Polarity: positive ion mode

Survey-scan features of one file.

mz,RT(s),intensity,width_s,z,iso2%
528.546,954,4.5e1,4,-,-
542.562,954,4.2e1,4,-,-
707.487,954,3.8e1,5,-,-
546.485,955,1.3e2,9,-,-
634.617,955,1.2e2,7,-,-
450.390,955,1.0e2,4,-,-
647.604,955,7.7e1,5,-,-
674.645,955,7.6e1,8,-,-
470.452,955,7.5e1,5,-,-
637.624,955,6.1e1,5,-,-
427.386,955,6.1e1,6,-,-
747.567,955,5.7e1,11,-,-
412.371,955,4.5e1,5,-,-
675.493,955,3.7e1,4,-,-
145.956,955,3.7e1,6,-,-
282.276,955,3.5e1,20,-,-
540.537,955,1.4e2,10,-,-
498.393,955,1.3e2,19,-,-
424.361,955,1.3e2,12,-,-
473.368,955,1.2e2,25,-,-
523.487,955,1.1e2,8,-,-
526.518,955,1.0e2,4,-,-
415.296,955,6.7e1,9,-,-
649.624,955,6.5e1,10,-,-
553.425,955,5.9e1,6,-,-
663.467,955,5.1e1,3,-,-
452.394,956,1.1e2,36,-,-
478.417,956,1.1e2,21,-,-
436.368,956,1.1e2,27,-,-
575.510,956,9.5e1,7,-,-
363.263,956,9.0e1,10,-,-
533.373,956,6.7e1,5,-,-
486.380,956,6.6e1,5,-,-
690.667,956,5.5e1,5,-,-
556.440,956,1.2e2,8,-,-
553.543,956,1.0e2,3,-,-
530.438,956,9.4e1,8,-,-
377.297,956,8.4e1,23,-,-
355.285,956,5.7e1,9,-,-
512.512,957,9.2e1,15,-,-
464.405,957,8.9e1,9,-,-
619.587,957,7.3e1,3,-,-
633.600,957,7.0e1,3,-,-
659.509,957,6.7e1,5,-,-
422.364,957,6.4e1,5,-,-
365.284,957,6.3e1,5,-,-
513.504,957,4.8e1,7,-,-
678.246,957,4.8e1,9,-,-
661.496,957,4.0e1,3,-,-
486.491,957,3.7e1,4,-,-
453.781,957,3.5e1,4,-,-
435.356,957,1.2e2,13,-,-
513.404,957,1.0e2,5,-,-
357.255,957,1.0e2,16,-,-
541.434,957,9.4e1,14,-,-
589.530,957,9.2e1,8,-,-
502.420,957,7.7e1,5,-,-
448.368,957,7.5e1,5,-,-
540.429,957,7.2e1,5,-,-
446.344,957,6.8e1,7,-,-
539.419,957,5.8e1,5,-,-
375.264,957,5.5e1,6,-,-
413.372,957,4.9e1,5,-,-
704.697,957,4.4e1,7,-,-
588.411,957,3.9e1,2,-,-
586.490,958,1.4e2,5,-,-
640.576,958,7.9e1,5,-,-
635.617,958,6.5e1,3,-,-
407.338,958,6.3e1,3,-,-
663.458,958,5.0e1,2,-,-
420.339,958,4.0e1,5,-,-
648.627,958,1.1e2,28,-,-
607.567,958,1.1e2,3,-,-
632.597,958,1.1e2,35,-,-
577.536,958,1.1e2,7,-,-
450.384,958,8.8e1,9,-,-
746.550,958,7.5e1,6,-,-
676.649,958,7.2e1,7,-,-
684.601,958,7.1e1,5,-,-
182.963,958,6.9e1,9,-,-
243.881,958,6.5e1,17,-,-
686.648,958,6.1e1,13,-,-
567.451,958,5.2e1,5,-,-
712.630,958,4.8e1,3,-,-
500.502,958,4.3e1,11,-,-
489.397,959,1.4e2,4,-,-
453.404,959,1.2e2,4,-,-
636.628,959,1.1e2,15,1,-
642.549,959,1.1e2,9,-,-
516.429,959,9.4e1,20,-,-
555.448,959,8.0e1,7,-,-
619.442,959,6.9e1,8,-,-
569.572,959,5.6e1,4,-,-
102.083,959,5.4e1,3,-,-
313.238,959,5.3e1,4,-,-
405.319,959,4.7e1,4,-,-
426.395,959,4.7e1,7,-,-
402.282,959,4.6e1,4,-,-
458.342,959,4.0e1,5,-,-
570.592,959,3.8e1,4,-,-
540.540,959,1.2e2,5,-,-
512.410,959,1.2e2,5,-,-
585.484,959,9.8e1,4,-,-
561.510,959,7.9e1,6,-,-
470.459,959,7.5e1,4,-,-
397.333,959,7.1e1,6,-,-
653.545,959,6.9e1,4,-,-
623.608,959,6.6e1,3,-,-
597.605,959,5.3e1,5,-,-
472.372,959,5.2e1,9,-,-
413.380,959,3.7e1,5,-,-
490.418,960,8.7e1,9,-,-
698.603,960,7.0e1,3,-,-
574.512,960,1.4e2,5,-,-
518.453,960,1.1e2,10,-,-
599.489,960,9.6e1,26,-,-
553.552,960,7.7e1,2,-,-
555.563,960,7.3e1,22,-,-
460.364,960,7.3e1,4,-,-
409.348,960,6.9e1,3,-,-
689.649,960,3.7e1,3,-,-
505.432,961,1.1e2,3,-,-
517.434,961,1.1e2,4,-,-
584.486,961,1.1e2,8,-,-
490.409,961,9.7e1,9,-,-
624.632,961,8.6e1,13,-,-
646.620,961,8.6e1,3,-,-
462.387,961,8.1e1,11,-,-
484.477,961,8.1e1,12,-,-
664.651,961,8.0e1,4,1,-
365.281,961,7.3e1,16,-,-
285.295,961,6.6e1,4,-,-
686.532,961,5.6e1,6,-,-
680.683,961,5.2e1,4,-,-
702.688,961,4.8e1,10,-,-
420.350,961,3.9e1,4,-,-
453.398,961,1.4e2,20,-,-
471.356,961,7.6e1,4,-,-
638.656,961,6.5e1,8,-,-
353.284,961,6.5e1,8,-,-
688.658,961,5.3e1,5,-,-
217.103,961,5.1e1,5,-,-
679.675,961,5.0e1,6,-,-
339.270,961,3.7e1,5,-,-
568.569,962,1.2e2,52,-,-
601.502,962,1.2e2,9,-,-
366.311,962,1.1e2,32,-,-
411.353,962,1.0e2,7,-,-
565.547,962,9.3e1,3,-,-
547.488,962,8.5e1,5,-,-
657.562,962,8.0e1,11,-,-
581.471,962,6.3e1,4,-,-
336.287,962,5.2e1,10,-,-
542.551,962,5.1e1,4,-,-
611.629,962,3.9e1,7,-,-
417.317,962,3.8e1,4,-,-
641.538,962,9.4e1,5,-,-
607.574,962,9.0e1,4,-,-
476.400,962,8.9e1,10,-,-
558.488,962,7.8e1,6,-,-
371.279,962,6.7e1,4,-,-
338.334,962,5.5e1,8,-,-
638.548,962,5.1e1,6,-,-
688.502,962,4.3e1,5,-,-
691.649,962,3.9e1,3,-,-
716.675,962,3.2e1,2,-,-
447.356,963,1.4e2,31,-,-
466.405,963,1.3e2,15,-,-
518.443,963,1.2e2,6,-,-
557.452,963,1.2e2,28,-,-
543.445,963,1.1e2,29,-,-
527.421,963,1.1e2,6,-,-
553.538,963,1.1e2,5,-,-
575.514,963,9.8e1,4,-,-
616.460,963,8.7e1,14,-,-
568.469,963,7.3e1,4,-,-
422.357,963,7.3e1,5,-,-
456.435,963,5.0e1,3,-,-
696.594,963,4.9e1,6,-,-
718.696,963,4.1e1,4,-,-
408.921,963,3.8e1,4,-,-
791.586,963,3.5e1,6,-,-
542.431,963,1.3e2,16,-,-
596.598,963,9.9e1,8,-,-
523.494,963,8.9e1,3,-,-
509.474,963,8.6e1,6,-,-
637.644,963,4.9e1,5,-,-
413.274,963,4.8e1,6,-,-
381.320,963,3.8e1,12,-,-
322.295,963,3.3e1,4,-,-
494.448,964,1.3e2,3,-,-
670.583,964,9.1e1,4,-,-
619.574,964,8.8e1,3,-,-
553.408,964,8.2e1,3,-,-
363.267,964,7.8e1,6,-,-
700.557,964,6.7e1,6,-,-
313.231,964,6.3e1,12,-,-
569.581,964,5.7e1,10,-,-
542.562,964,5.1e1,3,-,-
732.578,964,4.6e1,4,-,-
145.952,964,4.3e1,5,-,-
395.220,964,3.4e1,2,-,-
491.422,964,1.4e2,6,-,-
421.344,964,1.2e2,36,-,-
443.329,964,1.1e2,13,-,-
452.389,964,1.0e2,5,-,-
613.502,964,9.9e1,10,-,-
391.289,964,8.9e1,10,-,-
681.433,964,8.5e1,4,-,-
429.311,964,7.7e1,17,-,-
497.468,964,7.3e1,13,-,-
488.396,964,7.3e1,5,-,-
625.500,964,5.7e1,5,-,-
658.508,965,1.4e2,6,1,53
506.455,965,1.3e2,21,-,-
525.499,965,1.2e2,9,-,-
521.465,965,1.1e2,5,-,-
664.661,965,7.8e1,6,-,-
502.407,965,7.8e1,9,-,-
660.632,965,7.0e1,10,-,-
678.255,965,4.4e1,9,-,-
378.298,965,3.9e1,4,-,-
351.265,965,3.7e1,4,-,-
480.428,966,1.3e2,16,-,-
437.370,966,1.2e2,33,-,-
501.403,966,1.2e2,20,-,-
518.451,966,1.1e2,12,-,-
565.535,966,1.1e2,4,-,-
379.300,966,1.1e2,35,-,-
549.508,966,9.6e1,4,-,-
630.587,966,9.0e1,21,-,-
544.465,966,8.9e1,5,-,-
450.386,966,8.6e1,5,-,-
408.353,966,7.5e1,10,-,-
669.570,966,6.4e1,7,-,-
368.304,966,4.4e1,4,-,-
610.176,966,4.3e1,29,-,-
387.266,966,3.6e1,10,-,-
406.342,966,3.3e1,2,-,-
554.552,966,1.4e2,21,-,-
426.388,966,1.2e2,7,-,-
650.641,966,1.0e2,15,-,-
579.555,966,8.5e1,4,-,-
533.379,966,8.3e1,5,-,-
486.385,966,7.3e1,4,-,-
682.442,966,4.3e1,4,-,-
527.534,966,3.9e1,11,-,-
745.565,966,3.5e1,3,-,-
532.406,967,1.3e2,4,-,-
540.540,967,1.2e2,27,-,-
515.411,967,1.2e2,3,-,-
656.566,967,1.1e2,6,-,-
581.568,967,1.0e2,9,-,-
516.429,967,8.2e1,7,-,-
637.635,967,7.0e1,4,-,-
407.331,967,6.4e1,15,-,-
751.522,967,5.7e1,5,-,-
458.344,967,4.4e1,7,-,-
702.530,967,9.8e1,5,-,-
596.606,967,9.6e1,6,-,-
495.458,967,8.5e1,6,-,-
662.645,967,8.4e1,6,-,-
641.531,967,7.7e1,7,-,-
678.677,967,6.6e1,3,1,-
704.695,967,5.7e1,6,-,-
672.635,967,5.6e1,8,-,-
760.598,967,4.3e1,4,-,-
675.519,967,3.8e1,3,-,-
556.443,968,1.3e2,7,-,-
457.344,968,8.1e1,15,-,-
633.590,968,7.8e1,6,-,-
643.544,968,7.7e1,3,-,-
462.383,968,7.4e1,4,-,-
514.423,968,7.0e1,6,-,-
649.629,968,6.6e1,3,-,-
619.588,968,6.2e1,5,-,-
744.554,968,5.2e1,3,-,-
611.623,968,3.7e1,5,-,-
383.329,968,3.6e1,4,-,-
427.381,968,1.1e2,10,-,-
585.479,968,1.0e2,9,-,-
380.317,968,7.5e1,4,-,-
394.338,968,7.3e1,29,-,-
658.620,968,5.5e1,2,-,-
392.300,968,5.1e1,11,-,-
313.236,968,5.0e1,4,-,-
730.554,968,4.1e1,9,-,-
612.636,968,3.9e1,6,-,-
515.417,969,1.2e2,2,-,-
519.448,969,1.0e2,9,-,-
561.491,969,9.9e1,4,-,-
544.457,969,8.8e1,5,-,-
476.392,969,8.7e1,4,-,-
434.349,969,7.4e1,4,-,-
511.391,969,7.1e1,4,-,-
102.083,969,6.2e1,4,-,-
751.512,969,3.8e1,5,-,-
618.582,969,1.3e2,14,-,-
601.501,969,1.2e2,6,-,-
616.567,969,1.1e2,29,-,-
539.530,969,7.9e1,12,-,-
630.474,969,5.4e1,6,-,-
707.494,969,4.9e1,8,-,-
359.232,969,3.8e1,6,-,-
716.687,969,3.7e1,6,-,-
659.632,969,3.4e1,4,-,-
501.400,970,1.2e2,5,-,-
557.445,970,1.0e2,4,-,-
509.468,970,1.0e2,18,-,-
377.292,970,9.6e1,12,-,-
607.573,970,9.4e1,5,-,-
555.462,970,9.3e1,2,-,-
448.366,970,7.8e1,4,-,-
698.598,970,6.9e1,5,-,-
514.416,970,5.9e1,6,-,-
527.428,970,1.4e2,14,-,-
423.347,970,1.3e2,8,-,-
438.377,970,1.3e2,36,-,-
435.358,970,1.3e2,16,-,-
512.404,970,1.3e2,17,-,-
517.431,970,1.2e2,8,-,-
467.416,970,1.2e2,6,-,-
523.479,970,1.1e2,2,-,-
660.626,970,9.5e1,9,-,-
525.416,970,8.3e1,4,-,-
462.389,970,7.6e1,3,-,-
291.249,970,5.9e1,20,-,-
675.636,970,4.8e1,8,-,-
745.574,970,4.4e1,4,-,-
598.611,970,4.3e1,4,-,-
396.331,971,1.2e2,31,-,-
520.475,971,1.2e2,6,-,-
542.436,971,1.2e2,3,-,-
506.450,971,1.2e2,21,-,-
634.617,971,1.2e2,5,-,-
607.563,971,1.1e2,7,-,-
628.542,971,1.1e2,4,-,-
610.613,971,1.0e2,11,-,-
646.610,971,1.0e2,19,1,-
498.491,971,8.7e1,6,-,-
446.346,971,7.5e1,6,-,-
525.400,971,7.4e1,4,-,-
182.962,971,5.6e1,4,-,-
651.648,971,5.4e1,4,-,-
790.595,971,4.2e1,3,-,-
508.470,971,1.3e2,8,-,-
481.434,971,1.1e2,3,-,-
579.563,971,8.9e1,3,-,-
422.362,971,8.8e1,24,-,-
624.625,971,8.6e1,6,1,-
609.595,971,8.1e1,5,-,-
409.347,971,8.0e1,11,-,-
470.457,971,5.3e1,6,-,-
510.401,971,5.2e1,6,-,-
375.268,971,5.0e1,7,-,-
549.483,972,1.4e2,5,-,-
561.475,972,1.2e2,7,-,-
515.421,972,1.2e2,5,-,-
411.354,972,1.0e2,11,-,-
490.413,972,1.0e2,10,-,-
380.322,972,8.7e1,3,-,-
746.560,972,8.0e1,13,-,-
703.563,972,6.8e1,5,-,-
684.595,972,6.6e1,3,-,-
338.337,972,5.4e1,19,-,-
103.955,972,4.9e1,23,-,-
602.548,972,1.2e2,8,-,-
494.458,972,1.0e2,4,-,-
660.481,972,6.3e1,6,-,-
484.485,972,4.9e1,6,-,-
403.290,972,4.4e1,8,-,-
747.543,972,4.4e1,3,-,-
653.658,972,3.2e1,5,-,-
475.391,973,1.4e2,4,-,-
480.431,973,1.2e2,3,-,-
478.415,973,1.0e2,9,-,-
565.537,973,1.0e2,5,-,-
774.565,973,5.5e1,8,-,-
688.664,973,5.4e1,15,-,-
102.090,973,4.9e1,22,-,-
665.666,973,4.5e1,7,-,-
760.574,973,4.3e1,3,-,-
215.120,973,3.4e1,10,-,-
612.508,973,9.6e1,7,-,-
273.162,973,7.9e1,3,-,-
474.382,973,7.0e1,5,-,-
368.298,973,5.7e1,5,-,-
716.548,973,4.8e1,5,-,-
357.257,974,1.2e2,12,-,-
603.534,974,1.2e2,6,-,-
365.285,974,6.9e1,2,-,-
554.452,974,6.4e1,5,-,-
742.610,974,4.8e1,3,-,-
610.510,974,4.8e1,4,-,-
395.331,974,4.4e1,6,-,-
525.460,974,1.4e2,4,-,-
634.610,974,1.3e2,15,1,-
366.312,974,1.1e2,11,-,-
630.573,974,1.1e2,11,-,-
619.580,974,6.6e1,4,-,-
